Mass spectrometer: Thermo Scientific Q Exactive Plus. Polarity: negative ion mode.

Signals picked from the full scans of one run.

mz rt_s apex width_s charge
469.317 740 3.9e5 10 1
465.304 740 3.0e5 36 1
845.573 740 3.0e5 4 1
589.303 740 2.7e5 8 1
353.083 740 2.5e5 3 -
514.339 740 2.2e5 5 -
97.440 740 2.2e5 6 -
476.262 740 2.2e5 4 -
487.319 740 1.5e5 3 -
485.312 740 1.5e5 5 -
519.333 740 1.3e5 5 -
417.265 740 1.3e5 2 -
567.390 740 1.3e5 5 1
536.359 740 1.2e5 6 1
311.169 740 1.1e5 11 -
466.289 740 9.0e4 5 -
553.358 740 8.3e4 4 -
433.259 740 8.2e4 4 -
645.325 740 8.1e4 17 -
473.290 740 7.9e4 6 -
365.233 740 7.9e4 12 -
393.228 741 1.6e5 19 1
410.201 741 1.3e5 4 -
534.344 741 8.6e4 5 -
146.966 741 9.3e5 3 -
327.218 741 1.5e5 5 -
556.363 741 1.3e5 2 -
84.991 741 7.8e4 7 -
467.247 742 3.2e5 4 1
455.248 742 2.1e5 4 -
540.362 742 9.6e4 14 -
477.322 743 4.7e5 4 1
404.247 743 1.1e5 4 -
379.076 743 5.1e5 3 1
983.649 743 5.0e5 4 1
378.192 743 2.4e5 4 1
464.092 743 1.8e5 4 -
513.253 743 1.7e5 4 -
442.072 743 1.7e5 4 -
661.117 743 1.4e5 3 -
